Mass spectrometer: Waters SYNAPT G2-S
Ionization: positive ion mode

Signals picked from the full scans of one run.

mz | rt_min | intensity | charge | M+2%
487.231 | 7.45 | 3.8e2 | - | -
419.202 | 7.50 | 6.1e2 | - | -
464.282 | 7.50 | 5.2e2 | - | -
101.964 | 7.50 | 3.8e2 | - | -
214.253 | 7.58 | 1.9e3 | - | -
405.225 | 7.58 | 1.1e3 | - | -
189.128 | 7.58 | 6.6e2 | - | -
195.087 | 7.58 | 3.5e2 | - | -
449.251 | 7.64 | 1.8e3 | 1 | -
537.301 | 7.64 | 6.9e2 | - | -
149.024 | 7.64 | 5.4e2 | - | -
287.100 | 7.64 | 3.2e2 | - | -
233.152 | 7.64 | 3.0e2 | - | -
489.189 | 7.64 | 2.7e2 | - | -
161.135 | 7.64 | 2.6e2 | - | -
148.113 | 7.64 | 2.0e2 | - | -
116.973 | 7.70 | 4.0e2 | - | -
142.983 | 7.70 | 3.0e2 | - | -
120.082 | 7.70 | 2.3e2 | - | -
218.156 | 7.70 | 1.7e2 | - | -
167.057 | 7.78 | 2.3e2 | - | -
125.963 | 7.78 | 2.1e2 | - | -
350.253 | 7.83 | 1.9e3 | 1 | -
329.229 | 7.83 | 1.9e3 | - | -
305.172 | 7.83 | 3.4e2 | - | -
259.166 | 7.91 | 1.5e3 | - | -
257.116 | 7.91 | 3.1e2 | - | -
125.971 | 7.91 | 2.4e2 | - | -
187.145 | 7.91 | 2.0e2 | - | -
140.992 | 7.97 | 5.7e2 | - | -
182.962 | 7.97 | 3.6e2 | - | -
220.113 | 7.97 | 3.4e2 | - | -
337.235 | 8.05 | 1.9e3 | - | -
193.132 | 8.05 | 4.2e2 | - | -
167.987 | 8.05 | 3.5e2 | - | -
165.112 | 8.05 | 2.0e2 | - | -
166.086 | 8.05 | 1.5e2 | - | -
307.187 | 8.11 | 1.4e3 | - | -
195.120 | 8.11 | 3.2e2 | - | -
142.991 | 8.11 | 2.4e2 | - | -
445.167 | 8.11 | 2.2e2 | - | -
150.102 | 8.11 | 2.2e2 | - | -
117.960 | 8.16 | 1.2e3 | - | -
385.177 | 8.16 | 8.4e2 | 1 | -
100.510 | 8.16 | 7.7e2 | - | -
351.214 | 8.16 | 5.3e2 | - | -
112.966 | 8.16 | 2.8e2 | - | -
108.068 | 8.16 | 2.4e2 | - | -
136.113 | 8.16 | 2.0e2 | - | -
143.981 | 8.24 | 4.1e2 | - | -
311.129 | 8.30 | 3.0e2 | - | -
250.863 | 8.30 | 2.5e2 | - | -
135.927 | 8.30 | 2.3e2 | - | -
165.991 | 8.38 | 6.3e2 | - | -
327.190 | 8.38 | 1.5e2 | - | -
402.356 | 8.43 | 2.0e3 | - | -
124.965 | 8.43 | 1.9e3 | - | -
194.118 | 8.43 | 9.3e2 | - | -
237.148 | 8.43 | 8.0e2 | - | -
436.345 | 8.43 | 7.3e2 | - | -
220.111 | 8.43 | 4.6e2 | - | -
215.889 | 8.43 | 3.7e2 | - | -
365.231 | 8.43 | 3.2e2 | - | -
135.970 | 8.43 | 3.0e2 | - | -
114.981 | 8.43 | 2.5e2 | - | -
138.980 | 8.51 | 4.6e2 | - | -
101.959 | 8.51 | 4.3e2 | - | -
132.056 | 8.51 | 3.9e2 | - | -
245.880 | 8.51 | 3.1e2 | - | -
305.155 | 8.51 | 2.8e2 | - | -
242.925 | 8.51 | 2.4e2 | - | -
263.198 | 8.57 | 1.2e3 | - | -
126.960 | 8.57 | 8.7e2 | - | -
140.994 | 8.57 | 5.6e2 | - | -
161.097 | 8.57 | 4.0e2 | - | -
235.206 | 8.57 | 3.7e2 | - | -
112.968 | 8.57 | 3.0e2 | - | -
177.126 | 8.57 | 2.7e2 | - | -
109.101 | 8.57 | 1.9e2 | - | -
282.279 | 8.63 | 1.5e3 | - | -
102.955 | 8.63 | 7.7e2 | - | -
156.042 | 8.63 | 7.0e2 | - | -
145.955 | 8.63 | 3.6e2 | - | -
137.965 | 8.63 | 3.3e2 | - | -
441.223 | 8.63 | 2.5e2 | - | -
430.387 | 8.71 | 2.0e3 | - | -
335.219 | 8.71 | 1.6e3 | 1 | -
105.034 | 8.71 | 5.4e2 | - | -
293.210 | 8.71 | 4.5e2 | - | -
379.245 | 8.71 | 2.7e2 | - | -
361.235 | 8.76 | 1.1e3 | - | -
133.975 | 8.76 | 3.9e2 | - | -
581.329 | 8.76 | 3.7e2 | - | -
551.318 | 8.84 | 2.0e3 | - | -
571.652 | 8.84 | 5.0e2 | - | -
508.381 | 8.84 | 4.2e2 | - | -
414.272 | 8.84 | 4.1e2 | - | -
279.193 | 8.84 | 3.7e2 | - | -
143.959 | 8.90 | 6.5e2 | - | -
318.122 | 8.90 | 3.5e2 | - | -
235.167 | 8.90 | 2.0e2 | - | -
151.087 | 8.90 | 2.0e2 | - | -
133.064 | 8.98 | 1.7e3 | - | -
537.303 | 8.98 | 1.6e3 | - | -
471.265 | 8.98 | 1.4e3 | - | -
243.884 | 8.98 | 5.7e2 | - | -
174.090 | 8.98 | 5.0e2 | - | -
319.225 | 8.98 | 4.7e2 | - | -
177.112 | 8.98 | 1.8e2 | - | -
226.159 | 9.04 | 1.8e3 | - | -
291.229 | 9.10 | 9.3e2 | - | -
343.224 | 9.10 | 7.2e2 | - | -
361.143 | 9.10 | 6.6e2 | - | -
550.430 | 9.18 | 1.9e3 | 1 | -
363.250 | 9.18 | 1.8e3 | - | -
321.241 | 9.18 | 6.0e2 | - | -
327.100 | 9.23 | 9.9e2 | - | -
367.245 | 9.23 | 8.1e2 | - | -
349.235 | 9.23 | 5.8e2 | - | -
313.213 | 9.31 | 1.6e3 | - | -
399.213 | 9.31 | 9.6e2 | 1 | -
667.400 | 9.31 | 7.9e2 | - | -
307.224 | 9.31 | 5.9e2 | - | -
665.299 | 9.31 | 4.2e2 | - | -
443.184 | 9.31 | 3.8e2 | - | -
166.096 | 9.31 | 3.3e2 | - | -
343.131 | 9.37 | 1.5e3 | - | -
677.478 | 9.37 | 1.2e3 | - | -
623.375 | 9.37 | 9.8e2 | - | -
305.245 | 9.37 | 8.5e2 | - | -
487.360 | 9.37 | 8.1e2 | - | -
427.209 | 9.37 | 7.1e2 | - | -
374.303 | 9.37 | 5.8e2 | - | -
153.066 | 9.37 | 5.3e2 | - | -
577.244 | 9.37 | 4.6e2 | - | -
258.279 | 9.37 | 3.7e2 | - | -
283.263 | 9.37 | 3.6e2 | - | -
315.226 | 9.37 | 3.4e2 | - | -
100.076 | 9.37 | 3.1e2 | - | -
385.292 | 9.45 | 1.8e3 | - | -
491.296 | 9.45 | 1.8e3 | - | -
429.318 | 9.45 | 1.7e3 | - | -
622.468 | 9.45 | 1.1e3 | - | -
449.198 | 9.45 | 7.5e2 | - | -
359.106 | 9.45 | 6.6e2 | - | -
579.261 | 9.45 | 4.6e2 | - | -
134.071 | 9.45 | 4.2e2 | - | -
141.068 | 9.45 | 4.1e2 | - | -
157.084 | 9.45 | 3.0e2 | - | -
377.175 | 9.45 | 2.8e2 | - | -
178.121 | 9.45 | 2.7e2 | - | -
663.453 | 9.45 | 2.4e2 | - | -
147.092 | 9.45 | 2.1e2 | - | -
443.333 | 9.51 | 1.9e3 | 1 | -
187.126 | 9.51 | 1.4e3 | - | -
501.374 | 9.51 | 9.1e2 | - | -
445.166 | 9.51 | 4.8e2 | - | -
300.789 | 9.51 | 4.6e2 | - | -
181.096 | 9.51 | 4.1e2 | - | -
152.022 | 9.51 | 4.1e2 | - | -
631.271 | 9.51 | 3.1e2 | - | -
164.931 | 9.51 | 2.8e2 | - | -
199.097 | 9.51 | 2.5e2 | - | -
361.246 | 9.51 | 2.3e2 | - | -
301.075 | 9.57 | 1.6e3 | 1 | -
351.251 | 9.57 | 1.3e3 | - | -
405.172 | 9.57 | 1.1e3 | - | -
664.517 | 9.57 | 6.6e2 | - | -
284.814 | 9.57 | 5.9e2 | - | -
531.382 | 9.57 | 5.8e2 | - | -
350.254 | 9.57 | 5.8e2 | - | -
229.068 | 9.57 | 5.7e2 | - | -
285.131 | 9.57 | 4.3e2 | - | -
188.119 | 9.57 | 3.8e2 | - | -
187.144 | 9.57 | 3.7e2 | - | -
681.269 | 9.57 | 3.6e2 | - | -
104.071 | 9.57 | 3.2e2 | - | -
185.889 | 9.57 | 2.8e2 | - | -
171.149 | 9.65 | 2.0e3 | 1 | -
171.100 | 9.65 | 1.7e3 | - | -
185.115 | 9.65 | 7.8e2 | - | -
220.112 | 9.65 | 6.5e2 | - | -
224.029 | 9.65 | 6.3e2 | - | -
320.863 | 9.65 | 4.9e2 | - | -
347.130 | 9.65 | 4.7e2 | - | -
241.178 | 9.65 | 4.1e2 | - | -
121.040 | 9.65 | 4.0e2 | - | -
126.090 | 9.65 | 3.9e2 | - | -
621.271 | 9.65 | 3.9e2 | - | -
352.803 | 9.65 | 3.9e2 | - | -
258.821 | 9.65 | 3.7e2 | - | -
705.129 | 9.65 | 3.6e2 | - | -
308.208 | 9.65 | 3.1e2 | - | -
259.079 | 9.65 | 2.7e2 | - | -
176.081 | 9.65 | 2.2e2 | - | -
200.863 | 9.71 | 1.6e3 | - | -
429.256 | 9.71 | 1.2e3 | - | -
232.811 | 9.71 | 6.8e2 | - | -
305.156 | 9.71 | 4.9e2 | - | -
252.876 | 9.71 | 4.9e2 | - | -
609.259 | 9.71 | 4.8e2 | - | -
369.260 | 9.71 | 4.5e2 | - | -
151.097 | 9.71 | 4.2e2 | - | -
533.220 | 9.71 | 4.0e2 | - | -
177.114 | 9.71 | 3.7e2 | - | -
801.688 | 9.71 | 3.0e2 | - | -
250.177 | 9.79 | 1.9e3 | - | -
114.067 | 9.79 | 1.2e3 | - | -
427.301 | 9.79 | 1.2e3 | - | -
362.301 | 9.79 | 1.1e3 | - | -
216.837 | 9.79 | 1.1e3 | - | -
213.146 | 9.79 | 8.9e2 | - | -
315.176 | 9.79 | 6.2e2 | - | -
149.083 | 9.79 | 4.9e2 | - | -
489.193 | 9.79 | 4.4e2 | - | -
441.295 | 9.79 | 4.2e2 | - | -
481.309 | 9.79 | 3.9e2 | - | -
244.922 | 9.79 | 3.7e2 | - | -
565.233 | 9.79 | 3.3e2 | - | -
154.098 | 9.79 | 3.0e2 | - | -
187.096 | 9.79 | 2.9e2 | - | -
383.276 | 9.84 | 1.1e3 | - | -
261.109 | 9.84 | 1.0e3 | - | -
243.120 | 9.84 | 9.6e2 | - | -
261.131 | 9.84 | 9.3e2 | - | -
236.167 | 9.84 | 7.9e2 | - | -
216.923 | 9.84 | 5.9e2 | - | -
316.761 | 9.84 | 5.1e2 | - | -
289.154 | 9.84 | 4.6e2 | - | -
284.824 | 9.84 | 4.5e2 | - | -
399.247 | 9.84 | 3.9e2 | - | -
401.139 | 9.84 | 3.7e2 | - | -
240.003 | 9.84 | 3.5e2 | - | -
304.300 | 9.84 | 3.4e2 | - | -
556.768 | 9.84 | 3.0e2 | - | -
493.223 | 9.84 | 2.8e2 | - | -
420.884 | 9.84 | 2.7e2 | - | -
175.124 | 9.84 | 2.7e2 | - | -
540.799 | 9.84 | 2.3e2 | - | -
268.850 | 9.92 | 7.9e2 | - | -
301.162 | 9.92 | 7.2e2 | - | -
138.055 | 9.92 | 6.9e2 | - | -
349.269 | 9.92 | 6.5e2 | - | -
216.127 | 9.92 | 6.4e2 | - | -
336.837 | 9.92 | 5.7e2 | - | -
368.775 | 9.92 | 5.4e2 | - | -
114.092 | 9.92 | 4.5e2 | - | -
549.192 | 9.92 | 4.0e2 | - | -
136.049 | 9.92 | 3.8e2 | - | -
141.066 | 9.92 | 3.7e2 | - | -
251.127 | 9.92 | 3.7e2 | - | -
352.896 | 9.92 | 3.6e2 | - | -
164.082 | 9.92 | 3.4e2 | - | -
132.081 | 9.92 | 3.2e2 | - | -
201.109 | 9.92 | 2.8e2 | - | -
218.128 | 9.92 | 2.4e2 | - | -
472.814 | 9.92 | 2.2e2 | - | -
361.146 | 9.98 | 1.7e3 | 1 | -
230.142 | 9.98 | 1.1e3 | - | -
245.099 | 9.98 | 9.8e2 | - | -
247.166 | 9.98 | 5.2e2 | - | -
151.123 | 9.98 | 5.1e2 | - | -
227.125 | 9.98 | 4.4e2 | - | -
194.129 | 9.98 | 4.2e2 | - | -
718.830 | 9.98 | 4.0e2 | - | -
343.173 | 9.98 | 2.8e2 | - | -
179.129 | 9.98 | 2.4e2 | - | -
438.855 | 9.98 | 1.9e2 | - | -
199.181 | 10.04 | 1.2e3 | - | -
289.125 | 10.04 | 6.7e2 | - | -
231.122 | 10.04 | 5.2e2 | - | -
234.893 | 10.04 | 4.3e2 | - | -
465.170 | 10.04 | 4.1e2 | - | -
327.381 | 10.04 | 3.5e2 | - | -
404.823 | 10.04 | 2.9e2 | - | -
174.128 | 10.12 | 1.1e3 | - | -
174.938 | 10.12 | 1.1e3 | - | -
201.073 | 10.12 | 9.5e2 | - | -
207.110 | 10.12 | 7.6e2 | - | -
331.208 | 10.12 | 6.5e2 | - | -
354.284 | 10.12 | 6.3e2 | - | -
166.135 | 10.12 | 3.9e2 | - | -
377.213 | 10.12 | 2.9e2 | - | -
225.110 | 10.12 | 2.5e2 | - | -
284.294 | 10.17 | 2.0e3 | - | -
139.098 | 10.17 | 6.3e2 | - | -
222.850 | 10.17 | 2.8e2 | - | -
359.202 | 10.17 | 2.6e2 | - | -
397.291 | 10.25 | 2.0e3 | - | -
427.338 | 10.25 | 1.2e3 | - | -
383.313 | 10.25 | 9.7e2 | - | -
215.089 | 10.25 | 5.5e2 | - | -
352.807 | 10.25 | 5.3e2 | - | -
287.146 | 10.25 | 4.1e2 | - | -
558.091 | 10.25 | 3.5e2 | - | -
175.098 | 10.25 | 3.5e2 | - | -
164.127 | 10.25 | 3.4e2 | - | -
559.091 | 10.25 | 3.3e2 | - | -
274.096 | 10.25 | 3.2e2 | - | -
181.117 | 10.25 | 2.5e2 | - | -
333.150 | 10.31 | 5.0e2 | - | -
137.071 | 10.31 | 4.6e2 | - | -
165.139 | 10.31 | 3.1e2 | - | -
614.815 | 10.31 | 2.9e2 | - | -
182.190 | 10.31 | 2.8e2 | - | -
706.126 | 10.31 | 1.7e2 | - | -
362.926 | 10.39 | 1.2e3 | - | -
139.123 | 10.39 | 7.3e2 | - | -
239.089 | 10.39 | 5.2e2 | - | -
593.218 | 10.39 | 4.5e2 | - | -
294.938 | 10.39 | 4.4e2 | - | -
566.885 | 10.39 | 3.5e2 | - | -
181.109 | 10.39 | 2.3e2 | - | -
468.804 | 10.39 | 2.0e2 | - | -
271.187 | 10.45 | 7.7e2 | - | -
136.022 | 10.45 | 7.1e2 | - | -
332.331 | 10.45 | 6.4e2 | - | -
465.175 | 10.45 | 5.8e2 | - | -
215.090 | 10.45 | 5.1e2 | - | -
163.123 | 10.45 | 4.5e2 | - | -
245.137 | 10.45 | 3.5e2 | - | -
640.820 | 10.45 | 2.8e2 | - | -
401.139 | 10.51 | 4.3e2 | - | -
229.105 | 10.51 | 4.2e2 | - | -
342.862 | 10.51 | 4.1e2 | - | -
846.704 | 10.51 | 3.5e2 | - | -
656.794 | 10.51 | 3.3e2 | - | -
181.095 | 10.51 | 2.9e2 | - | -
498.899 | 10.51 | 2.9e2 | - | -
361.243 | 10.51 | 2.9e2 | - | -
464.860 | 10.51 | 2.9e2 | - | -
120.081 | 10.51 | 2.8e2 | - | -
162.112 | 10.51 | 2.7e2 | - | -
740.749 | 10.51 | 2.6e2 | - | -
376.257 | 10.51 | 2.2e2 | - | -
150.103 | 10.58 | 8.6e2 | - | -
176.118 | 10.58 | 7.2e2 | - | -
397.328 | 10.58 | 5.8e2 | - | -
201.112 | 10.58 | 3.1e2 | - | -
193.131 | 10.58 | 3.0e2 | - | -
221.163 | 10.58 | 2.9e2 | - | -
178.109 | 10.58 | 2.1e2 | - | -
137.108 | 10.64 | 9.7e2 | - | -
530.845 | 10.64 | 7.9e2 | - | -
139.087 | 10.64 | 5.7e2 | - | -
165.049 | 10.64 | 3.5e2 | - | -
151.098 | 10.64 | 3.0e2 | - | -
172.112 | 10.64 | 2.9e2 | - | -
199.096 | 10.64 | 2.8e2 | - | -
638.213 | 10.72 | 2.1e3 | - | -
245.100 | 10.72 | 8.3e2 | - | -
125.071 | 10.72 | 7.3e2 | - | -
818.773 | 10.72 | 3.4e2 | - | -
653.287 | 10.72 | 2.9e2 | - | -
366.136 | 10.72 | 2.5e2 | - | -
127.087 | 10.72 | 2.5e2 | - | -
271.117 | 10.72 | 2.2e2 | - | -
308.208 | 10.72 | 1.7e2 | - | -
509.198 | 10.78 | 4.7e2 | - | -
750.786 | 10.78 | 4.6e2 | - | -
634.874 | 10.78 | 3.4e2 | - | -
203.130 | 10.78 | 3.3e2 | - | -
465.170 | 10.78 | 3.2e2 | - | -
782.732 | 10.78 | 2.8e2 | - | -
121.077 | 10.78 | 2.6e2 | - | -
268.848 | 10.78 | 2.4e2 | - | -
257.135 | 10.86 | 1.2e3 | - | -
666.821 | 10.86 | 6.2e2 | - | -
367.151 | 10.86 | 5.8e2 | - | -
514.878 | 10.86 | 4.8e2 | - | -
204.126 | 10.86 | 4.1e2 | - | -
178.134 | 10.86 | 4.1e2 | - | -
174.089 | 10.86 | 4.0e2 | - | -
188.119 | 10.86 | 3.7e2 | - | -
430.388 | 10.86 | 3.6e2 | - | -
383.125 | 10.86 | 3.2e2 | - | -
214.112 | 10.86 | 2.6e2 | - | -
786.825 | 10.86 | 2.5e2 | - | -
182.129 | 10.86 | 1.9e2 | - | -
218.108 | 10.91 | 5.6e2 | - | -
236.167 | 10.91 | 5.5e2 | - | -
582.859 | 10.91 | 5.4e2 | - | -
402.358 | 10.91 | 4.9e2 | - | -
421.151 | 10.91 | 4.8e2 | - | -
245.135 | 10.91 | 3.5e2 | - | -
520.817 | 10.91 | 2.7e2 | - | -
245.114 | 10.91 | 1.9e2 | - | -
382.315 | 10.97 | 5.6e2 | - | -
132.079 | 10.97 | 3.2e2 | - | -
414.214 | 10.97 | 3.1e2 | - | -
553.220 | 10.97 | 3.1e2 | - | -
277.104 | 10.97 | 2.9e2 | - | -
153.067 | 10.97 | 2.9e2 | - | -
630.787 | 10.97 | 2.8e2 | - | -
251.126 | 10.97 | 2.8e2 | - | -
149.070 | 10.97 | 2.4e2 | - | -
631.275 | 10.97 | 2.4e2 | - | -
171.063 | 10.97 | 2.0e2 | - | -
776.794 | 10.97 | 1.6e2 | - | -
315.178 | 11.05 | 8.9e2 | - | -
